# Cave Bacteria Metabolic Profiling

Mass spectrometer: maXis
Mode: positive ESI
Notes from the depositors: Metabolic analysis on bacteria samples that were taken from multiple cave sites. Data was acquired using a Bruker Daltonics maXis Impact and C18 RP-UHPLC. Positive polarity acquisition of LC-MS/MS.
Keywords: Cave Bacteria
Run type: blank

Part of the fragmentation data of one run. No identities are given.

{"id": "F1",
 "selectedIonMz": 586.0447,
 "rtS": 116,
 "mz_values": [227.955, 227.988, 268.919, 274.924, 285.955, 290.929, 317.173, 351.185, 351.965, 373.965, 391.985, 393.972, 413.970, 475.993, 538.014, 558.013, 559.009, 586.045],
 "intensity_values": [10, 8, 8, 12, 8, 8, 8, 8, 9, 8, 8, 11, 8, 18, 10, 100, 10, 31]}

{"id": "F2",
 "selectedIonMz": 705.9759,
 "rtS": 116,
 "mz_values": [111.963, 304.876, 355.208, 395.949, 398.222, 414.797, 415.980, 497.181, 499.182, 602.016, 604.034, 622.023, 644.007, 645.014, 658.008, 665.956, 685.978, 705.982],
 "intensity_values": [11, 13, 10, 11, 10, 13, 11, 10, 12, 38, 11, 42, 100, 25, 10, 10, 13, 35]}

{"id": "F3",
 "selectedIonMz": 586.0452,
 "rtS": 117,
 "mz_values": [124.000, 125.989, 136.931, 190.031, 287.139, 290.267, 329.956, 393.965, 413.970, 449.159, 455.984, 475.995, 484.219, 539.416, 557.937, 558.011, 561.017, 586.048],
 "intensity_values": [10, 10, 11, 11, 11, 10, 10, 15, 12, 12, 22, 39, 10, 10, 12, 100, 10, 53]}

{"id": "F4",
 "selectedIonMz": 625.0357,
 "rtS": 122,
 "mz_values": [393.970, 475.992, 477.987, 540.005, 558.016, 622.028, 623.030],
 "intensity_values": [3, 3, 5, 12, 4, 100, 29]}

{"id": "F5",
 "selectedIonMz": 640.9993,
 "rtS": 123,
 "mz_values": [227.073, 236.946, 269.947, 270.980, 305.118, 313.192, 325.206, 365.128, 435.995, 445.870, 502.135, 538.004, 540.002, 563.010, 582.993, 602.022, 604.023, 637.958],
 "intensity_values": [23, 17, 22, 18, 17, 21, 18, 19, 28, 18, 18, 21, 18, 22, 18, 100, 19, 24]}

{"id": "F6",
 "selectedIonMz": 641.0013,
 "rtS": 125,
 "mz_values": [138.012, 168.977, 203.757, 232.928, 312.194, 345.183, 359.224, 374.947, 415.279, 435.976, 505.244, 518.003, 535.398, 551.336, 562.015, 602.022, 603.025, 603.984],
 "intensity_values": [39, 47, 54, 44, 35, 35, 39, 40, 35, 46, 52, 39, 53, 36, 46, 100, 77, 42]}

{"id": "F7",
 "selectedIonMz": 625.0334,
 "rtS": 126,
 "mz_values": [393.969, 475.991, 477.987, 540.004, 558.014, 622.028, 623.030],
 "intensity_values": [4, 3, 5, 12, 4, 100, 31]}

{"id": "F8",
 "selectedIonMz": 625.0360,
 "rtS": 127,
 "mz_values": [393.969, 477.987, 540.004, 541.006, 558.014, 622.028, 623.030],
 "intensity_values": [4, 5, 12, 3, 3, 100, 30]}

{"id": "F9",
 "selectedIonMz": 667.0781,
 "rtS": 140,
 "mz_values": [127.985, 203.219, 296.227, 319.127, 371.040, 388.434, 393.968, 420.994, 439.105, 439.868, 455.980, 540.007, 558.029, 574.267, 622.025, 623.033, 624.027, 638.021],
 "intensity_values": [3, 3, 3, 3, 4, 3, 4, 3, 3, 3, 3, 13, 5, 4, 100, 24, 5, 3]}

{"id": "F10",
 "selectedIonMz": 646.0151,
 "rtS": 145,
 "mz_values": [139.053, 196.124, 213.066, 246.967, 267.116, 329.919, 331.227, 383.798, 388.164, 420.077, 424.021, 452.320, 455.012, 509.260, 520.917, 532.119, 633.836, 644.007],
 "intensity_values": [9, 9, 11, 10, 10, 12, 9, 12, 11, 9, 9, 9, 9, 10, 9, 10, 9, 100]}

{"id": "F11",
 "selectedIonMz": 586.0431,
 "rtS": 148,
 "mz_values": [160.863, 208.079, 248.986, 270.921, 289.999, 329.961, 393.969, 394.124, 413.974, 455.978, 475.986, 493.998, 518.000, 526.982, 558.015, 558.100, 559.016, 586.045],
 "intensity_values": [10, 11, 10, 9, 9, 9, 12, 11, 13, 11, 26, 9, 9, 9, 100, 13, 13, 48]}

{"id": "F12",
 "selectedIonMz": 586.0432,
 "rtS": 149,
 "mz_values": [182.968, 211.092, 223.776, 248.995, 269.996, 287.965, 290.927, 298.922, 313.228, 331.205, 369.666, 393.973, 428.836, 475.987, 558.014, 559.018, 560.010, 586.046],
 "intensity_values": [12, 11, 11, 12, 16, 11, 12, 14, 11, 14, 12, 15, 11, 17, 100, 25, 11, 36]}
